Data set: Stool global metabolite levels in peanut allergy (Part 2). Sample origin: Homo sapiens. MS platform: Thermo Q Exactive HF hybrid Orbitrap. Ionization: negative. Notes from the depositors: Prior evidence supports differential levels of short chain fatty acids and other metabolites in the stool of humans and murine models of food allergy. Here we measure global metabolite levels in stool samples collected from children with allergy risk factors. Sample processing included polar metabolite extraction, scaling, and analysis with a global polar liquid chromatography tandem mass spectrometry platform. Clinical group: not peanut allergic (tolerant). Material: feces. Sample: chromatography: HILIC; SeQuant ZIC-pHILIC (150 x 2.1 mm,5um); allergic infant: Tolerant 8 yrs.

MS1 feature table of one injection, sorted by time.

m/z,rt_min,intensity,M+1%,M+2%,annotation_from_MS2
204.0662,5.62,1.3e6,-,-,
274.0934,5.62,5.4e5,-,-,
165.0417,5.64,9.7e5,4,-,
209.0121,5.64,7.5e5,5,-,
166.0173,5.69,3.4e6,2,2,
257.0777,5.69,3.7e5,12,-,
195.0519,5.77,7.1e6,4,-,
161.0450,5.77,9.9e5,5,-,
110.9979,5.77,8.6e5,-,-,
164.9857,5.79,5.4e6,-,-,
243.1146,5.79,1.5e6,22,-,
236.0562,5.79,1.2e6,-,-,
159.0293,5.79,4.1e5,-,-,
111.0190,5.83,7.2e7,4,-,
231.0508,5.86,1.3e6,8,-,
143.0455,5.86,6.1e5,-,-,
153.0187,5.88,6.3e5,6,-,
214.0717,5.88,4.9e5,-,-,
111.0400,5.91,8.5e5,-,-,
187.1083,5.93,2.0e6,-,-,
103.0391,5.93,1.3e6,2,-,
184.0611,5.93,8.9e5,-,-,
110.9980,5.95,6.1e5,-,-,
114.0676,5.97,1.0e6,-,-,
186.0767,6.00,9.4e5,-,-,
113.0598,6.03,7.6e5,-,-,
131.0705,6.05,1.6e6,-,-,
211.0721,6.07,1.9e6,5,-,
199.0608,6.07,7.2e5,5,-,
201.0877,6.07,6.4e5,6,-,
217.1191,6.09,2.7e6,-,-,C9H17N2O4-
254.0667,6.09,3.5e5,-,-,
267.0735,6.12,1.1e6,8,-,
73.0394,6.12,3.5e5,-,-,
185.0675,6.20,1.2e7,4,-,
142.0614,6.20,1.3e6,-,-,
227.1285,6.22,7.4e5,11,-,
73.0169,6.24,1.1e6,4,-,
73.0396,6.28,1.3e6,4,-,
144.0295,6.28,1.2e6,3,3,
218.1031,6.31,1.2e7,6,-,
73.0284,6.33,8.6e7,4,-,
73.0172,6.35,1.4e6,4,-,
205.0714,6.35,8.4e5,7,-,
258.1457,6.35,4.4e5,13,-,
157.0863,6.38,2.6e6,5,-,
283.1186,6.38,5.5e5,13,-,
233.0663,6.38,4.0e5,9,10,
73.0397,6.40,1.1e6,-,-,
228.0333,6.45,1.2e6,8,3,
206.0454,6.45,7.1e5,-,-,
125.0348,6.45,3.9e5,-,-,
244.1300,6.45,3.8e5,-,-,
73.0174,6.47,5.2e5,-,-,
130.0501,6.54,1.3e6,3,-,
251.0784,6.56,5.6e5,9,-,
191.0015,6.61,4.5e5,-,-,
181.0501,6.64,1.8e7,9,-,
107.0493,6.64,5.7e5,-,-,
151.0395,6.64,5.4e5,6,-,
101.0598,6.64,4.9e5,-,-,
164.0572,6.67,1.8e6,3,-,
187.1083,6.67,1.8e6,4,-,
121.0287,6.67,5.8e5,-,-,
117.0548,6.67,5.7e5,-,-,
142.0502,6.72,1.3e6,3,-,
187.0720,6.72,1.3e6,4,-,
185.0451,6.75,2.1e6,4,-,
100.9846,6.80,3.8e5,-,-,
243.0621,6.83,1.5e6,-,-,
103.0391,6.83,7.2e5,-,-,
173.0927,6.83,5.1e5,4,-,
84.0080,6.83,3.8e5,-,-,
194.9964,6.91,3.6e6,3,3,
311.1349,6.93,2.3e6,8,2,
163.0608,6.93,1.1e6,-,-,
142.0866,6.93,9.1e5,6,-,
164.0347,6.93,4.3e5,16,-,
215.0557,6.93,3.5e5,7,-,
139.0504,6.96,2.0e6,3,-,
209.0120,6.96,3.6e5,-,-,
85.0284,6.99,4.3e6,2,-,
133.0498,6.99,1.3e6,3,-,
97.0284,6.99,8.9e5,-,-,
160.0609,7.02,1.3e6,3,2,
164.0710,7.05,4.4e7,10,-,
163.0243,7.05,2.0e6,3,-,
211.0278,7.05,1.8e6,4,3,
174.0983,7.05,8.0e5,-,-,
245.0776,7.05,4.3e5,-,-,
188.0923,7.07,1.3e6,6,-,
254.0669,7.07,8.3e5,8,-,
299.1498,7.07,7.4e5,13,-,
203.1032,7.07,7.1e5,8,-,
164.1095,7.10,4.1e5,-,-,
135.0303,7.12,2.4e6,-,-,
239.1134,7.12,7.4e5,-,-,
229.0714,7.12,4.0e5,10,-,
172.0608,7.15,1.4e7,5,-,
243.1236,7.15,6.8e5,-,-,
200.0560,7.21,6.0e5,-,-,
89.0233,7.23,1.4e7,2,2,
165.0220,7.23,3.5e6,3,2,
313.1504,7.23,4.2e5,10,-,
91.0390,7.28,2.1e7,2,-,
71.0127,7.28,1.1e6,-,-,
203.9968,7.33,1.3e6,4,-,
225.0071,7.33,8.6e5,5,4,
174.0766,7.44,8.2e5,6,-,
267.0735,7.46,2.1e6,-,-,C10H11N4O5-
151.0253,7.49,4.4e6,-,-,
244.0321,7.49,6.7e5,5,-,
130.0593,7.49,5.6e5,-,-,
181.0361,7.51,4.6e6,3,-,
135.0114,7.51,4.5e5,-,-,
180.0521,7.54,4.0e6,3,-,
130.0598,7.54,1.0e6,-,-,
130.1138,7.54,7.2e5,-,-,
355.0995,7.59,3.0e6,11,2,
184.0722,7.59,1.8e6,5,-,
239.0670,7.59,5.8e5,9,-,
292.1040,7.62,1.2e7,7,1,
130.1130,7.62,1.2e6,7,-,
137.1037,7.62,7.5e5,-,-,
201.1129,7.62,7.5e5,-,-,
153.0384,7.62,6.0e5,13,-,
245.1392,7.62,5.9e5,-,-,
307.0856,7.62,4.7e5,16,-,
337.0537,7.62,4.2e5,19,-,
116.0344,7.62,3.6e5,-,-,
130.0863,7.65,1.1e8,7,-,
448.1208,7.67,1.5e6,19,-,
205.0715,7.67,4.4e5,-,-,
122.0651,7.67,3.8e5,-,-,
269.0416,7.70,1.0e7,7,1,
147.0655,7.70,8.2e5,3,-,
130.0602,7.70,7.1e5,10,-,
155.0090,7.73,3.5e7,3,-,
128.0343,7.73,2.4e7,3,-,
206.1002,7.73,9.5e5,-,-,
161.0449,7.73,6.2e5,-,-,
499.1570,7.73,5.9e5,25,-,
160.0396,7.73,4.2e5,-,-,
111.0189,7.75,1.1e7,2,1,
362.0631,7.75,8.8e6,11,1,
335.0883,7.75,6.7e5,18,-,
135.0654,7.75,6.1e5,-,-,
154.9735,7.75,3.6e5,-,-,
139.0503,7.79,1.6e7,4,-,
191.0015,7.79,1.9e6,6,2,
230.0667,7.79,4.7e5,10,-,
283.0684,7.79,4.3e5,-,-,
206.0455,7.81,1.6e8,11,-,
162.0554,7.81,2.4e6,-,-,
413.0989,7.81,2.0e6,20,-,
160.0397,7.81,4.0e5,-,-,
226.0354,7.81,3.6e5,-,-,
164.0471,7.84,7.2e6,13,-,
329.1031,7.84,5.8e6,15,2,C18H17O6-
228.0274,7.84,8.6e5,10,-,
297.1091,7.84,5.4e5,20,-,
202.0718,7.87,7.6e5,4,-,
205.9912,7.90,1.2e6,10,-,
323.0981,7.90,5.2e5,15,-,
163.0607,7.90,4.2e5,-,-,
152.0305,7.96,3.7e7,12,-,
245.0487,7.96,1.3e6,10,2,
167.0014,7.96,7.6e5,-,-,
205.9931,7.96,7.6e5,-,-,
305.0702,7.98,4.0e7,9,3,
346.0600,7.98,1.9e6,12,4,
130.1138,7.98,8.3e5,-,-,
267.0735,8.01,2.6e6,9,-,
199.0972,8.01,1.2e6,9,-,C10H15O4-
153.0286,8.01,1.1e6,12,-,
130.0598,8.01,1.0e6,6,-,
194.0579,8.01,1.0e6,21,-,
389.1241,8.01,9.5e5,22,-,C20H21O8-
187.0719,8.01,4.1e5,-,-,
139.0061,8.04,3.1e7,2,3,
173.0926,8.04,5.6e5,-,-,
99.0441,8.04,4.7e5,-,-,
130.1126,8.06,8.8e5,-,-,
137.1038,8.06,7.5e5,-,-,
138.9764,8.09,3.6e5,-,-,
144.0294,8.12,2.4e6,-,-,
177.0399,8.14,1.1e6,5,-,
181.0501,8.19,6.3e5,7,-,
91.0390,8.19,6.2e5,-,-,
173.0563,8.19,5.2e5,-,-,
148.0430,8.22,2.3e7,3,3,
301.1659,8.22,1.5e7,12,1,C15H25O6-
137.0348,8.22,5.2e6,3,-,
150.0784,8.22,3.9e6,11,-,
116.0707,8.22,2.6e6,3,-,
173.0814,8.22,3.8e5,9,-,
260.0775,8.25,4.6e5,9,-,
203.0823,8.27,8.2e6,7,-,Tryptophan; C11H12N2O2 [M-H]-
159.0769,8.27,1.0e6,6,-,
185.0216,8.37,4.2e5,-,-,
175.0243,8.37,4.2e5,6,-,
207.0507,8.40,5.2e6,4,1,
211.0279,8.40,9.4e5,4,-,
113.0236,8.40,4.6e5,-,-,
174.0766,8.42,1.6e6,4,-,
189.0876,8.44,6.7e5,-,-,
155.0456,8.44,6.6e5,-,-,
71.0127,8.44,6.3e5,-,-,
131.0343,8.44,3.9e5,-,-,
149.0451,8.46,5.8e5,-,-,
120.0495,8.46,4.1e5,-,-,
157.0246,8.51,7.2e6,3,1,
179.0555,8.51,3.2e6,3,-,
241.1080,8.51,2.0e6,9,-,
187.0608,8.51,1.1e6,6,-,
75.0076,8.51,9.5e5,-,-,
113.0347,8.51,5.5e5,-,-,
151.0588,8.54,9.9e5,5,-,
309.0588,8.54,9.5e5,8,-,
280.0285,8.54,6.2e5,-,-,
170.9962,8.57,3.7e6,2,3,
161.0449,8.57,8.8e5,6,-,
150.9926,8.57,7.8e5,-,-,
235.0391,8.59,5.3e5,8,-,
323.0300,8.59,3.5e5,-,-,
303.0596,8.61,2.1e6,7,-,C10H7N8O4-
173.0075,8.61,7.8e5,5,-,
221.0663,8.61,4.1e5,13,-,
151.0253,8.63,9.6e7,6,-,
152.0226,8.63,9.6e5,6,-,
272.0776,8.63,4.5e5,11,-,
333.0953,8.63,4.3e5,13,-,
187.0970,8.65,3.2e6,5,-,
225.0071,8.65,1.0e6,-,-,
93.0440,8.68,1.2e6,-,-,
150.9913,8.68,8.5e5,6,-,
151.0599,8.68,5.5e5,-,-,
243.0621,8.72,1.0e6,7,-,Pseudouridine; C9H12N2O6 [M-H]-
219.0983,8.75,5.5e5,7,-,
307.0860,8.80,4.7e6,8,3,
232.0824,8.80,3.5e5,8,-,
153.0383,8.82,7.1e6,11,-,
175.0719,8.84,9.1e5,4,-,
197.0121,8.89,2.0e6,2,-,
251.0772,8.91,1.2e6,-,-,
182.0566,8.98,4.6e5,5,-,
217.1079,9.00,1.1e6,6,-,
128.0708,9.05,1.7e6,3,-,
116.0932,9.05,7.2e5,5,-,
116.0485,9.08,5.8e5,-,-,
116.0707,9.13,5.9e7,6,-,
116.0478,9.16,7.7e5,5,-,
227.0229,9.18,1.1e7,4,2,
105.0183,9.18,1.0e7,1,-,
222.0406,9.18,6.0e6,7,-,C10H8NO5-
216.0875,9.18,3.3e6,6,-,
215.1397,9.18,4.2e5,13,-,
290.0883,9.21,5.1e6,7,1,
258.1822,9.21,6.6e5,12,-,
122.0846,9.21,3.7e5,-,-,
215.0558,9.28,6.9e5,8,-,
177.0399,9.31,1.2e7,4,1,
87.0077,9.31,4.1e5,-,-,
159.0655,9.38,1.3e7,4,-,
114.0550,9.42,2.1e7,3,-,
259.1300,9.44,4.8e6,7,-,
144.1023,9.44,6.6e5,5,-,
143.0343,9.49,4.3e5,-,-,
187.1083,9.51,4.1e5,7,-,
243.1237,9.54,2.1e6,9,-,C12H19O5-
160.0610,9.54,9.0e5,4,-,
121.0573,9.54,5.7e5,-,-,
175.0720,9.54,4.4e5,-,-,
151.0606,9.54,3.9e5,-,-,
257.0779,9.54,3.7e5,-,-,
180.0660,9.56,3.7e7,10,-,
179.0556,9.56,7.9e6,-,-,
202.0482,9.56,8.7e5,6,-,
223.0721,9.56,7.0e5,8,-,
205.0826,9.56,4.8e5,6,-,
190.0933,9.59,7.0e5,-,-,
240.0876,9.61,4.3e5,11,-,
180.0228,9.61,3.5e5,10,-,
175.0607,9.64,1.2e6,5,-,
135.0291,9.64,1.2e6,3,3,
254.0670,9.67,2.5e6,8,-,
245.1142,9.67,1.8e6,7,-,
202.0717,9.67,1.2e6,7,-,
173.0814,9.69,1.1e6,6,-,
217.0462,9.74,4.3e5,-,-,
167.0204,9.77,3.2e7,5,-,
335.0497,9.77,4.7e6,6,1,C10H7N8O6-
345.0686,9.77,7.3e5,8,-,
177.0399,9.79,1.2e7,4,1,
159.0293,9.81,7.6e5,4,-,
149.0448,9.91,4.0e6,3,-,
191.0558,9.91,5.0e5,7,-,
165.0399,9.94,4.7e6,3,-,
185.0451,9.94,5.1e5,6,-,
220.1189,9.99,1.5e6,5,-,
135.0291,9.99,1.2e6,-,-,
231.0985,9.99,6.6e5,7,-,
188.0560,9.99,5.2e5,-,-,
160.0610,9.99,3.8e5,-,-,
164.0381,10.01,4.9e6,-,-,
71.0127,10.01,3.5e5,-,-,
172.0610,10.04,8.2e5,4,-,
215.0326,10.16,1.9e6,-,-,
217.0296,10.16,4.5e5,5,-,
96.9687,10.23,6.6e6,0,36,
323.0986,10.23,1.8e6,-,-,
129.0186,10.23,5.1e5,4,-,
185.0218,10.23,4.9e5,-,-,
359.0751,10.23,4.9e5,12,27,
138.0188,10.25,9.4e6,4,-,
202.0717,10.25,8.0e6,6,-,
235.0459,10.25,3.3e6,5,1,
102.0550,10.25,1.4e6,-,-,
94.0288,10.27,4.0e5,-,-,
244.1665,10.30,5.7e5,8,-,
274.1046,10.32,7.0e5,8,-,
327.0875,10.32,5.1e5,-,-,
290.0883,10.32,3.5e5,10,-,
245.0433,10.38,4.7e5,-,-,
189.0765,10.43,4.0e5,-,-,
245.1143,10.45,4.3e6,7,-,
146.0452,10.45,6.6e5,2,-,
308.0988,10.47,4.5e5,10,-,
175.0720,10.47,3.7e5,4,-,
193.0350,10.52,7.2e5,4,-,
209.0663,10.54,4.4e5,6,-,
159.0657,10.56,5.4e5,5,-,
187.0608,10.63,3.9e5,-,-,
100.9846,10.65,7.6e5,-,-,
238.0720,10.72,1.5e6,8,-,
165.0398,10.72,1.2e6,2,-,
188.0560,10.81,1.1e6,4,-,
231.0985,10.86,2.0e6,5,-,
189.0764,10.86,3.7e5,7,-,
298.1144,10.88,2.3e6,5,-,
200.0560,10.88,8.2e5,-,-,
224.0562,10.88,3.7e5,-,-,
118.0499,10.91,2.0e7,3,-,
258.0620,10.91,3.6e6,7,1,
153.0187,10.91,4.8e5,7,-,
254.0669,10.94,1.2e6,10,-,
202.0716,10.96,1.3e6,5,-,
154.0613,10.98,7.6e6,4,-,
87.0441,10.98,1.0e6,-,-,
131.0341,11.01,1.1e6,3,-,
163.0728,11.01,6.4e5,-,-,
201.0400,11.01,4.7e5,8,-,
189.0624,11.08,4.1e5,-,-,
195.0505,11.10,9.2e6,4,1,
121.0286,11.10,1.0e6,-,-,
165.0186,11.12,1.3e7,6,-,
88.0245,11.14,4.6e5,-,-,
237.0612,11.17,5.2e5,8,-,
187.0607,11.17,3.9e5,7,-,
193.0348,11.19,8.8e6,4,-,
242.0515,11.19,8.6e5,-,-,
245.0123,11.19,8.0e5,8,4,
257.0665,11.19,6.8e5,10,-,
367.0814,11.19,4.1e5,12,-,
88.0393,11.22,3.4e7,3,-,
88.0540,11.27,4.5e5,-,-,
179.0555,11.29,1.9e6,3,-,
200.0560,11.29,1.9e6,6,-,
226.0387,11.29,6.1e5,-,-,
113.0235,11.29,6.0e5,-,-,
88.0241,11.29,4.3e5,-,-,
71.0127,11.29,3.6e5,-,-,
101.0234,11.29,3.6e5,-,-,
175.0606,11.31,2.2e6,4,-,
230.0667,11.31,5.4e5,-,-,
341.1087,11.33,3.7e5,-,-,
188.0559,11.36,3.6e7,7,1,
161.0448,11.36,7.6e6,-,-,
145.0498,11.41,2.4e6,-,-,
210.0404,11.43,1.3e6,6,-,
188.1021,11.43,3.6e5,8,-,
175.0243,11.45,6.1e5,5,-,
84.0080,11.47,7.3e5,-,-,
180.0296,11.47,5.0e5,8,-,
145.0610,11.50,3.8e6,-,-,
187.1083,11.52,2.1e6,5,-,
177.0398,11.57,4.7e6,4,1,
223.1084,11.57,6.7e5,9,-,
164.0710,11.57,3.5e5,-,-,
216.0509,11.62,2.7e6,5,1,
191.0555,11.62,2.5e6,6,-,
243.0179,11.64,4.6e6,4,1,
146.0124,11.64,1.2e6,-,-,
215.0556,11.64,4.6e5,-,-,
234.0615,11.64,4.2e5,-,-,
94.9795,11.67,6.8e6,-,-,
173.0561,11.67,4.3e6,4,-,
200.0559,11.67,2.5e6,5,-,
146.0766,11.67,2.3e6,6,-,
246.0438,11.67,1.2e6,16,4,
